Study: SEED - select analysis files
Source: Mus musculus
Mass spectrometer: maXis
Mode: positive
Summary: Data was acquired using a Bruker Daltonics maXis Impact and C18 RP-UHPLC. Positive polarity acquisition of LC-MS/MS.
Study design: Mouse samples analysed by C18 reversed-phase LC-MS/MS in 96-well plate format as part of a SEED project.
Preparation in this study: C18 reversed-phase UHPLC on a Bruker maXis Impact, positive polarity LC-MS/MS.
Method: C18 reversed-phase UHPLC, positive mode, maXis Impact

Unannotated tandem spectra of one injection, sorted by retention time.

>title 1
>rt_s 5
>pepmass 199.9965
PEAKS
pico 125.0057 intens. 42
pico 138.9617 intens. 95
pico 140.9601 intens. 172
pico 156.9680 intens. 135
pico 158.9702 intens. 292
pico 168.9648 intens. 41
pico 174.9762 intens. 604
pico 175.9759 intens. 65
pico 176.9805 intens. 999
pico 177.9784 intens. 56
pico 192.9842 intens. 59
pico 193.9852 intens. 50
pico 194.9911 intens. 262
//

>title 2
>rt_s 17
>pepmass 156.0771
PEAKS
pico 81.0468 intens. 96
pico 82.0537 intens. 164
pico 83.0622 intens. 363
pico 84.0671 intens. 46
pico 85.0797 intens. 42
pico 93.0460 intens. 209
pico 95.0617 intens. 224
pico 110.0724 intens. 999
pico 111.0562 intens. 47
pico 111.0766 intens. 47
pico 156.0788 intens. 51
//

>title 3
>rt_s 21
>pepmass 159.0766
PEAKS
pico 70.0677 intens. 999
pico 82.0528 intens. 407
pico 84.0455 intens. 480
pico 84.0830 intens. 753
pico 98.0976 intens. 926
pico 102.0551 intens. 331
pico 111.0733 intens. 315
pico 140.1057 intens. 626
//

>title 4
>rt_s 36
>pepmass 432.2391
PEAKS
pico 86.0978 intens. 98
pico 130.0869 intens. 77
pico 132.1016 intens. 61
pico 136.0765 intens. 71
pico 147.1119 intens. 62
pico 160.0641 intens. 85
pico 170.0481 intens. 53
pico 178.0754 intens. 59
pico 182.0825 intens. 57
pico 188.0585 intens. 126
pico 206.0696 intens. 205
pico 207.0526 intens. 93
pico 224.0797 intens. 532
pico 242.0916 intens. 56
pico 301.1454 intens. 164
pico 319.1550 intens. 999
pico 320.1558 intens. 91
pico 337.1643 intens. 533
//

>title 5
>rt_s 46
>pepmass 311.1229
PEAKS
pico 84.0827 intens. 62
pico 91.0551 intens. 141
pico 110.0707 intens. 68
pico 119.0479 intens. 130
pico 130.0869 intens. 43
pico 136.0764 intens. 999
pico 137.0778 intens. 93
pico 168.9908 intens. 54
pico 187.0025 intens. 117
pico 205.0117 intens. 208
pico 221.0922 intens. 52
pico 311.1237 intens. 95
//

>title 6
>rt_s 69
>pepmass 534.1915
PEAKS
pico 120.0809 intens. 198
pico 152.0546 intens. 165
pico 159.0272 intens. 82
pico 166.0860 intens. 129
pico 178.0529 intens. 102
pico 179.0334 intens. 264
pico 182.0463 intens. 87
pico 196.0608 intens. 194
pico 204.0313 intens. 140
pico 222.0435 intens. 566
pico 240.0538 intens. 984
pico 241.0574 intens. 108
pico 316.1028 intens. 315
pico 317.1055 intens. 83
pico 369.1117 intens. 999
pico 370.1175 intens. 305
pico 387.1212 intens. 431
pico 388.1270 intens. 136
//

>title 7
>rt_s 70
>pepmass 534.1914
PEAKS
pico 120.0805 intens. 135
pico 152.0556 intens. 139
pico 159.0280 intens. 83
pico 166.0858 intens. 153
pico 178.0536 intens. 94
pico 179.0342 intens. 196
pico 188.0706 intens. 83
pico 196.0618 intens. 161
pico 204.0330 intens. 199
pico 222.0434 intens. 520
pico 240.0548 intens. 839
pico 316.1013 intens. 275
pico 334.1128 intens. 81
pico 351.1003 intens. 150
pico 369.1099 intens. 999
pico 370.1179 intens. 159
pico 387.1240 intens. 391
pico 388.1265 intens. 124
//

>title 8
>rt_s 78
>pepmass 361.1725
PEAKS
pico 81.0339 intens. 102
pico 84.0471 intens. 67
pico 86.0980 intens. 50
pico 102.0526 intens. 73
pico 152.0569 intens. 999
pico 153.0384 intens. 73
pico 153.0620 intens. 88
pico 166.0894 intens. 48
pico 181.0627 intens. 77
pico 183.1191 intens. 51
pico 187.1449 intens. 53
pico 195.0875 intens. 40
pico 200.1408 intens. 115
pico 201.1233 intens. 169
pico 217.0889 intens. 40
pico 229.1213 intens. 43
pico 331.2188 intens. 47
//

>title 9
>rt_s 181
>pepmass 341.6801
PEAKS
pico 70.0680 intens. 53
pico 84.0821 intens. 43
pico 86.0974 intens. 244
pico 102.0565 intens. 60
pico 110.0720 intens. 999
pico 111.0739 intens. 43
pico 120.0806 intens. 57
pico 136.0771 intens. 54
pico 159.0780 intens. 68
pico 207.0867 intens. 73
pico 221.1032 intens. 90
pico 249.0976 intens. 70
pico 252.1093 intens. 76
pico 253.0937 intens. 77
pico 267.1093 intens. 80
pico 288.1102 intens. 55
pico 306.1203 intens. 132
pico 324.1299 intens. 143
//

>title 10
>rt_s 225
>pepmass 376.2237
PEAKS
pico 70.0671 intens. 68
pico 72.0829 intens. 197
pico 86.0980 intens. 999
pico 110.0713 intens. 102
pico 120.0815 intens. 453
pico 143.1189 intens. 79
pico 159.0912 intens. 102
pico 166.0856 intens. 210
pico 169.1345 intens. 80
pico 172.1148 intens. 226
pico 183.1500 intens. 132
pico 185.1650 intens. 832
pico 188.0708 intens. 63
pico 213.1587 intens. 74
pico 217.1367 intens. 310
pico 229.1553 intens. 258
pico 263.1381 intens. 105
pico 279.1707 intens. 84
//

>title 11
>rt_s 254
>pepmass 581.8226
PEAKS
pico 86.0980 intens. 537
pico 110.0699 intens. 164
pico 120.0812 intens. 955
pico 121.0850 intens. 149
pico 136.0754 intens. 207
pico 159.0911 intens. 195
pico 185.1651 intens. 341
pico 199.1804 intens. 406
pico 213.1590 intens. 218
pico 215.1395 intens. 295
pico 227.1754 intens. 395
pico 229.1532 intens. 518
pico 242.1505 intens. 125
pico 243.1316 intens. 140
pico 247.1107 intens. 999
pico 334.1418 intens. 148
pico 335.1434 intens. 121
pico 579.3461 intens. 134
//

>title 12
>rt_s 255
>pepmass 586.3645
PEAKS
pico 70.0670 intens. 81
pico 86.0977 intens. 160
pico 199.1808 intens. 348
pico 200.1833 intens. 47
pico 227.1754 intens. 421
pico 228.1783 intens. 58
pico 229.1543 intens. 52
pico 247.1111 intens. 999
pico 248.1141 intens. 119
pico 249.1087 intens. 50
pico 360.1946 intens. 48
//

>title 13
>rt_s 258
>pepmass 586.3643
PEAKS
pico 70.0675 intens. 76
pico 86.0976 intens. 205
pico 136.0758 intens. 47
pico 185.1280 intens. 47
pico 199.1809 intens. 337
pico 200.1839 intens. 54
pico 211.1454 intens. 41
pico 215.1383 intens. 63
pico 227.1753 intens. 427
pico 228.1809 intens. 54
pico 229.1545 intens. 129
pico 242.1490 intens. 73
pico 243.1328 intens. 70
pico 247.1111 intens. 999
pico 248.1143 intens. 131
pico 249.1066 intens. 54
pico 360.1939 intens. 41
//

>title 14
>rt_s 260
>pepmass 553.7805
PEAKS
pico 86.0974 intens. 306
pico 110.0722 intens. 274
pico 120.0816 intens. 292
pico 159.0914 intens. 226
pico 185.1655 intens. 194
pico 187.1443 intens. 999
pico 188.1456 intens. 111
pico 199.1801 intens. 109
pico 209.1045 intens. 123
pico 213.1591 intens. 201
pico 215.1390 intens. 270
pico 227.1760 intens. 84
pico 229.1545 intens. 375
pico 249.1230 intens. 147
pico 267.1092 intens. 122
pico 277.1202 intens. 97
pico 374.1837 intens. 140
pico 536.2366 intens. 83
//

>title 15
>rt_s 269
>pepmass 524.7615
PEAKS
pico 86.0984 intens. 378
pico 110.0722 intens. 263
pico 120.0811 intens. 999
pico 121.0827 intens. 87
pico 130.0647 intens. 95
pico 136.0784 intens. 92
pico 166.0879 intens. 268
pico 185.1654 intens. 86
pico 209.1036 intens. 215
pico 217.1349 intens. 191
pico 219.1488 intens. 473
pico 220.1536 intens. 92
pico 233.1612 intens. 99
pico 245.1277 intens. 93
pico 247.1436 intens. 298
pico 261.1587 intens. 103
pico 279.1689 intens. 316
pico 510.1932 intens. 295
//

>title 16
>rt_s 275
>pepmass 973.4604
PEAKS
pico 86.0977 intens. 547
pico 217.1364 intens. 502
pico 245.1316 intens. 641
pico 245.1859 intens. 993
pico 345.1037 intens. 526
pico 376.2270 intens. 405
pico 458.1886 intens. 483
pico 559.2349 intens. 357
pico 720.8015 intens. 371
pico 729.3098 intens. 999
pico 729.8117 intens. 623
pico 730.3103 intens. 384
pico 785.8502 intens. 631
pico 786.3521 intens. 456
pico 786.8555 intens. 280
pico 851.3708 intens. 394
pico 851.8690 intens. 463
pico 899.3824 intens. 337
//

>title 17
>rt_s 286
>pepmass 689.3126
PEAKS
pico 86.0983 intens. 146
pico 120.0825 intens. 154
pico 491.2846 intens. 407
pico 509.2929 intens. 402
pico 527.2563 intens. 221
pico 527.2961 intens. 191
pico 589.2458 intens. 458
pico 590.2573 intens. 277
pico 607.2640 intens. 241
pico 625.2718 intens. 211
pico 641.2676 intens. 153
pico 643.2863 intens. 794
pico 644.2853 intens. 460
pico 659.2767 intens. 270
pico 661.2954 intens. 999
pico 662.2947 intens. 364
pico 666.3002 intens. 530
pico 684.3043 intens. 149
//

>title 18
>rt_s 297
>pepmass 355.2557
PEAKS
pico 81.0701 intens. 375
pico 93.0673 intens. 317
pico 95.0883 intens. 378
pico 105.0698 intens. 396
pico 121.1017 intens. 344
pico 131.0858 intens. 617
pico 147.1147 intens. 617
pico 157.0991 intens. 743
pico 159.1168 intens. 836
pico 161.1331 intens. 542
pico 171.1171 intens. 334
pico 185.1345 intens. 508
pico 187.1514 intens. 477
pico 195.1146 intens. 327
pico 199.1495 intens. 433
pico 213.1637 intens. 999
pico 247.1690 intens. 491
pico 261.1827 intens. 498
//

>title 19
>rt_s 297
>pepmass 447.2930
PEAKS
pico 86.0981 intens. 51
pico 114.0655 intens. 17
pico 120.0824 intens. 21
pico 121.1028 intens. 18
pico 130.0688 intens. 24
pico 131.0875 intens. 23
pico 132.1004 intens. 18
pico 136.0679 intens. 18
pico 145.1057 intens. 17
pico 162.0883 intens. 20
pico 271.2031 intens. 21
pico 371.2123 intens. 35
pico 404.2736 intens. 20
pico 411.0503 intens. 18
pico 430.2612 intens. 17
pico 444.3040 intens. 23
pico 445.2617 intens. 69
pico 447.2910 intens. 999
//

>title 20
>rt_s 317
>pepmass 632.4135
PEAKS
pico 159.1172 intens. 70
pico 161.1312 intens. 42
pico 337.2527 intens. 73
pico 355.2628 intens. 416
pico 356.2651 intens. 118
pico 373.2747 intens. 122
pico 391.2855 intens. 52
pico 410.2577 intens. 52
pico 429.2319 intens. 79
pico 445.2255 intens. 86
pico 446.2809 intens. 73
pico 447.2422 intens. 370
pico 448.2459 intens. 96
pico 463.2366 intens. 68
pico 465.2535 intens. 136
pico 481.2478 intens. 89
pico 483.2613 intens. 42
pico 632.4152 intens. 999
//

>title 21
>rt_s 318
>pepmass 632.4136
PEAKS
pico 190.9528 intens. 75
pico 337.2542 intens. 105
pico 355.2642 intens. 571
pico 356.2638 intens. 163
pico 373.2702 intens. 180
pico 374.2782 intens. 75
pico 410.2583 intens. 98
pico 429.2314 intens. 82
pico 432.1961 intens. 99
pico 445.2277 intens. 170
pico 447.2426 intens. 395
pico 448.2469 intens. 113
pico 463.2344 intens. 86
pico 465.2472 intens. 191
pico 481.2465 intens. 151
pico 483.2659 intens. 73
pico 536.2389 intens. 88
pico 632.4146 intens. 999
//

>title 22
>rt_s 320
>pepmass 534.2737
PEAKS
pico 411.2165 intens. 45
pico 429.2328 intens. 134
pico 430.2400 intens. 53
pico 447.2413 intens. 484
pico 448.2486 intens. 146
pico 463.2370 intens. 55
pico 465.2527 intens. 999
pico 466.2574 intens. 229
pico 467.2584 intens. 48
pico 481.2501 intens. 105
pico 483.2615 intens. 425
pico 484.2691 intens. 133
pico 511.2568 intens. 240
pico 512.2652 intens. 60
pico 531.3355 intens. 50
pico 531.3647 intens. 81
pico 532.3627 intens. 44
//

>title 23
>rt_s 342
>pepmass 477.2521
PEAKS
pico 413.2360 intens. 83
pico 431.2461 intens. 312
pico 432.2510 intens. 94
pico 449.2579 intens. 999
pico 450.2597 intens. 297
pico 467.2649 intens. 47
//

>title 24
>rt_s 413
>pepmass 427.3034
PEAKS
pico 95.0864 intens. 60
pico 109.1012 intens. 67
pico 115.0379 intens. 100
pico 133.1019 intens. 136
pico 147.1162 intens. 93
pico 149.0988 intens. 68
pico 149.1332 intens. 64
pico 159.1171 intens. 56
pico 161.1311 intens. 90
pico 173.1348 intens. 59
pico 175.1466 intens. 68
pico 177.1641 intens. 87
pico 189.1626 intens. 95
pico 190.1664 intens. 54
pico 201.1632 intens. 122
pico 203.1794 intens. 69
pico 205.1559 intens. 74
pico 427.3034 intens. 999
//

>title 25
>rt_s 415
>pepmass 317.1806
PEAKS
pico 81.0721 intens. 535
pico 93.0716 intens. 360
pico 97.1018 intens. 421
pico 105.0222 intens. 398
pico 107.0885 intens. 530
pico 109.1025 intens. 469
pico 119.0863 intens. 521
pico 121.1006 intens. 587
pico 123.1178 intens. 431
pico 131.0049 intens. 999
pico 133.1013 intens. 554
pico 147.0325 intens. 644
pico 149.0120 intens. 393
pico 184.0509 intens. 847
pico 225.1567 intens. 682
pico 257.1065 intens. 393
pico 307.1956 intens. 440
//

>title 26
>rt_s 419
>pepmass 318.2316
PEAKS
pico 81.0710 intens. 736
pico 93.0713 intens. 547
pico 95.0844 intens. 594
pico 105.0695 intens. 442
pico 107.0856 intens. 641
pico 111.0833 intens. 436
pico 119.0888 intens. 747
pico 128.9888 intens. 415
pico 133.1022 intens. 431
pico 147.1154 intens. 415
pico 156.0345 intens. 415
pico 225.1565 intens. 999
pico 255.1346 intens. 410
pico 264.1542 intens. 447
pico 309.1716 intens. 531
pico 309.1992 intens. 405
//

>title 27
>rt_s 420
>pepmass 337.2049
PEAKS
pico 95.0870 intens. 15
pico 123.0410 intens. 11
pico 147.1175 intens. 16
pico 271.1206 intens. 23
pico 309.1791 intens. 11
pico 319.1935 intens. 264
pico 320.1988 intens. 33
pico 335.1877 intens. 24
pico 337.2046 intens. 999
//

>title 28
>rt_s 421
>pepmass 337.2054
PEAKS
pico 123.0425 intens. 18
pico 135.1185 intens. 18
pico 146.9955 intens. 16
pico 147.1166 intens. 25
pico 222.0755 intens. 20
pico 257.1038 intens. 25
pico 259.1265 intens. 30
pico 319.1934 intens. 276
pico 320.1975 intens. 66
pico 335.1877 intens. 42
pico 337.2047 intens. 999
//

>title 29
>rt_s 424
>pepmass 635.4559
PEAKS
pico 261.1006 intens. 44
pico 337.2048 intens. 516
pico 338.2084 intens. 104
pico 355.2151 intens. 999
pico 356.2185 intens. 210
pico 373.2269 intens. 63
pico 635.4529 intens. 41
//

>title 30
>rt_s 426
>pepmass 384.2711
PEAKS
pico 112.9998 intens. 258
pico 131.0024 intens. 212
pico 149.0126 intens. 130
pico 167.0225 intens. 94
pico 169.0243 intens. 81
pico 170.1148 intens. 95
pico 189.1178 intens. 84
pico 198.1281 intens. 145
pico 261.0957 intens. 64
pico 319.1961 intens. 107
pico 320.1968 intens. 78
pico 321.2072 intens. 65
pico 337.2046 intens. 999
pico 338.2069 intens. 194
pico 339.1473 intens. 87
pico 341.1952 intens. 70
pico 355.2159 intens. 706
pico 356.2184 intens. 110
//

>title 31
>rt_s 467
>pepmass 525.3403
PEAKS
pico 139.0769 intens. 42
pico 467.3465 intens. 103
pico 481.3790 intens. 56
pico 525.3394 intens. 999
//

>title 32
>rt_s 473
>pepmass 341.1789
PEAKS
pico 115.9788 intens. 42
pico 189.0464 intens. 39
pico 193.0546 intens. 56
pico 197.0841 intens. 43
pico 229.0767 intens. 40
pico 241.0773 intens. 63
pico 341.1789 intens. 999
//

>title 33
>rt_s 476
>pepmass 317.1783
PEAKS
pico 97.9697 intens. 44
pico 110.9774 intens. 50
pico 128.9868 intens. 98
pico 142.9996 intens. 94
pico 146.9978 intens. 91
pico 151.0424 intens. 44
pico 173.0484 intens. 47
pico 203.0578 intens. 47
pico 208.0642 intens. 58
pico 217.0683 intens. 48
pico 245.1073 intens. 122
pico 297.1397 intens. 68
pico 317.1784 intens. 999
//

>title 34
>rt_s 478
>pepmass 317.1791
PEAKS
pico 97.9688 intens. 62
pico 110.9788 intens. 62
pico 128.9865 intens. 70
pico 146.9973 intens. 84
pico 171.0310 intens. 73
pico 199.0710 intens. 54
pico 222.0784 intens. 66
pico 284.1259 intens. 117
pico 297.1338 intens. 61
pico 317.1784 intens. 999
//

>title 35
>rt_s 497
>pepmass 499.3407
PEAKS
pico 372.2197 intens. 79
pico 481.3268 intens. 35
pico 485.3065 intens. 20
pico 497.2789 intens. 54
pico 497.3305 intens. 19
pico 497.3571 intens. 26
pico 499.3400 intens. 999
//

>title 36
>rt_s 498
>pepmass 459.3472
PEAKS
pico 130.0511 intens. 80
pico 149.0977 intens. 177
pico 162.0226 intens. 153
pico 165.0920 intens. 483
pico 191.1059 intens. 63
pico 203.1032 intens. 54
pico 205.1224 intens. 110
pico 206.1243 intens. 54
pico 337.2058 intens. 163
pico 363.2901 intens. 55
pico 457.2675 intens. 224
pico 457.3509 intens. 999
pico 459.3436 intens. 66
//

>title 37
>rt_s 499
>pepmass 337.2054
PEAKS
pico 130.9962 intens. 62
pico 140.9840 intens. 86
pico 143.0008 intens. 159
pico 149.0071 intens. 62
pico 157.0148 intens. 62
pico 161.0125 intens. 96
pico 163.0085 intens. 69
pico 164.9935 intens. 104
pico 169.0146 intens. 114
pico 170.9913 intens. 61
pico 174.9896 intens. 239
pico 176.9870 intens. 75
pico 179.0148 intens. 86
pico 185.0108 intens. 75
pico 189.0063 intens. 226
pico 199.0014 intens. 86
pico 319.1951 intens. 286
pico 337.2039 intens. 999
//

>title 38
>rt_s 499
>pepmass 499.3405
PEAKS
pico 372.2158 intens. 209
pico 373.2224 intens. 65
pico 441.2145 intens. 22
pico 463.3246 intens. 17
pico 481.3252 intens. 27
pico 484.3080 intens. 51
pico 497.2827 intens. 89
pico 499.3400 intens. 999
//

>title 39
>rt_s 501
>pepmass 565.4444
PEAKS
pico 135.1168 intens. 10
pico 293.2084 intens. 194
pico 295.2230 intens. 99
pico 296.2261 intens. 19
pico 563.3845 intens. 23
pico 563.4329 intens. 28
pico 565.4451 intens. 999
//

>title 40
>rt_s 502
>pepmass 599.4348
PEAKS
pico 279.2316 intens. 52
pico 319.1948 intens. 215
pico 320.1985 intens. 53
pico 337.2049 intens. 999
pico 338.2074 intens. 212
pico 355.2151 intens. 167
pico 356.2198 intens. 41
//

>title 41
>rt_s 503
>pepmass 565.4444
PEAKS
pico 293.2069 intens. 110
pico 295.2215 intens. 103
pico 325.2107 intens. 29
pico 562.3615 intens. 31
pico 562.4833 intens. 34
pico 563.3325 intens. 38
pico 563.4288 intens. 109
pico 565.4442 intens. 999
//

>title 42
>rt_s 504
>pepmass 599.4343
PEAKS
pico 319.1946 intens. 241
pico 337.2044 intens. 999
pico 338.2084 intens. 170
pico 355.2150 intens. 170
//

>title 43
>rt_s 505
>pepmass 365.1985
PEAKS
pico 319.1920 intens. 131
pico 337.2052 intens. 999
pico 338.2063 intens. 180
pico 355.2154 intens. 179
//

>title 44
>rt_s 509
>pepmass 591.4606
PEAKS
pico 293.2103 intens. 104
pico 294.2150 intens. 21
pico 321.2383 intens. 102
pico 322.2398 intens. 11
pico 323.2388 intens. 11
pico 460.2317 intens. 11
pico 533.2569 intens. 39
pico 534.2626 intens. 19
pico 589.4401 intens. 12
pico 591.4598 intens. 999
//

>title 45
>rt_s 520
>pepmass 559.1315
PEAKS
pico 73.0493 intens. 60
pico 91.0590 intens. 40
pico 209.0298 intens. 40
pico 223.0618 intens. 112
pico 224.0639 intens. 85
pico 225.0486 intens. 127
pico 227.0397 intens. 58
pico 285.0159 intens. 62
pico 287.0084 intens. 103
pico 299.0619 intens. 120
pico 301.0610 intens. 143
pico 302.0576 intens. 82
pico 355.0691 intens. 132
pico 356.0697 intens. 82
pico 357.0669 intens. 171
pico 358.0689 intens. 82
pico 557.2589 intens. 41
pico 559.1300 intens. 999
//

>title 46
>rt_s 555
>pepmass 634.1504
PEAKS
pico 223.0661 intens. 162
pico 224.0663 intens. 138
pico 225.0620 intens. 175
pico 227.0426 intens. 62
pico 286.0065 intens. 75
pico 287.0113 intens. 116
pico 288.0050 intens. 60
pico 299.0657 intens. 101
pico 300.0635 intens. 105
pico 301.0621 intens. 123
pico 302.0581 intens. 71
pico 303.0577 intens. 60
pico 356.0662 intens. 93
pico 357.0678 intens. 375
pico 358.0668 intens. 194
pico 359.0643 intens. 62
pico 372.1070 intens. 95
pico 634.1503 intens. 999
//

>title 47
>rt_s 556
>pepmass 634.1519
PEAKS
pico 223.0634 intens. 87
pico 224.0663 intens. 125
pico 225.0582 intens. 102
pico 299.0605 intens. 81
pico 301.0501 intens. 79
pico 302.0634 intens. 74
pico 355.0716 intens. 66
pico 356.0686 intens. 179
pico 357.0676 intens. 158
pico 358.0702 intens. 236
pico 373.0968 intens. 72
pico 374.0800 intens. 57
pico 634.1509 intens. 999
//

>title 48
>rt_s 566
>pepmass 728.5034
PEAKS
pico 117.0909 intens. 108
pico 175.1346 intens. 74
pico 505.3327 intens. 47
pico 725.4945 intens. 122
pico 725.8316 intens. 191
pico 726.1687 intens. 84
pico 726.5052 intens. 45
pico 726.8356 intens. 48
pico 728.5034 intens. 999
//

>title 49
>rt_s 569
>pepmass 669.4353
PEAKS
pico 87.0452 intens. 232
pico 311.2988 intens. 44
pico 646.4359 intens. 68
pico 646.9205 intens. 48
pico 669.4323 intens. 999
//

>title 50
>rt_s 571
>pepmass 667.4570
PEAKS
pico 87.0453 intens. 999
pico 646.4249 intens. 354
pico 646.9435 intens. 302
//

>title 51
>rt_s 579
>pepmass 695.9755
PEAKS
pico 87.0452 intens. 999
pico 145.0851 intens. 142
pico 203.1267 intens. 155
//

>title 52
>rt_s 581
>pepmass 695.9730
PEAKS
pico 87.0444 intens. 999
pico 145.0849 intens. 250
pico 203.1292 intens. 479
pico 261.1718 intens. 188
pico 676.4515 intens. 206
//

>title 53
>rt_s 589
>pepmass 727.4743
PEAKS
pico 87.0456 intens. 186
pico 157.1240 intens. 34
pico 203.1259 intens. 98
pico 216.9244 intens. 44
pico 233.1763 intens. 45
pico 409.2678 intens. 44
pico 496.3321 intens. 38
pico 725.1517 intens. 51
pico 725.5040 intens. 153
pico 725.8355 intens. 348
pico 727.4734 intens. 999
//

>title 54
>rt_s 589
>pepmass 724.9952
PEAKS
pico 87.0458 intens. 999
pico 203.1237 intens. 223
pico 261.1669 intens. 146
pico 389.2545 intens. 219
pico 496.3279 intens. 154
pico 680.4829 intens. 158
pico 704.9756 intens. 204
//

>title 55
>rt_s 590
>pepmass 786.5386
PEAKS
pico 117.0907 intens. 86
pico 175.1334 intens. 97
pico 186.1249 intens. 40
pico 389.2527 intens. 34
pico 447.2899 intens. 44
pico 505.3317 intens. 40
pico 563.3807 intens. 47
pico 621.4219 intens. 39
pico 679.4664 intens. 35
pico 783.5485 intens. 43
pico 783.8798 intens. 38
pico 784.2085 intens. 54
pico 784.5229 intens. 29
pico 786.5417 intens. 999
//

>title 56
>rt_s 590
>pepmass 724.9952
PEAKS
pico 87.0452 intens. 999
pico 99.0839 intens. 191
pico 117.0923 intens. 117
pico 175.1301 intens. 148
pico 203.1282 intens. 288
pico 261.1715 intens. 153
pico 467.3119 intens. 236
pico 475.2881 intens. 166
pico 487.3365 intens. 111
pico 587.5447 intens. 120
pico 621.4123 intens. 184
pico 704.4799 intens. 280
pico 704.9814 intens. 130
//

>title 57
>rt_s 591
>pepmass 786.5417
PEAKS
pico 117.0892 intens. 36
pico 157.1225 intens. 34
pico 175.1348 intens. 41
pico 176.1352 intens. 36
pico 184.0745 intens. 37
pico 186.1250 intens. 48
pico 233.1704 intens. 51
pico 389.2533 intens. 67
pico 447.2883 intens. 42
pico 563.3677 intens. 52
pico 679.4597 intens. 44
pico 783.5152 intens. 40
pico 786.5394 intens. 999
//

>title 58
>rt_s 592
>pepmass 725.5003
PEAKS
pico 87.0457 intens. 902
pico 99.0834 intens. 374
pico 175.1288 intens. 485
pico 203.1281 intens. 388
pico 261.1690 intens. 474
pico 704.4574 intens. 399
pico 705.4724 intens. 510
pico 723.4821 intens. 359
pico 725.4999 intens. 999
//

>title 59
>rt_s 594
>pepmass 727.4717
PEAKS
pico 87.0452 intens. 134
pico 261.1695 intens. 47
pico 380.2449 intens. 44
pico 381.2601 intens. 50
pico 458.8329 intens. 40
pico 587.5577 intens. 49
pico 725.1503 intens. 58
pico 725.4954 intens. 225
pico 725.8351 intens. 523
pico 727.4735 intens. 999
//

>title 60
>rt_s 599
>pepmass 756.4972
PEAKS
pico 87.0453 intens. 227
pico 203.1247 intens. 29
pico 341.1918 intens. 27
pico 756.4945 intens. 999
//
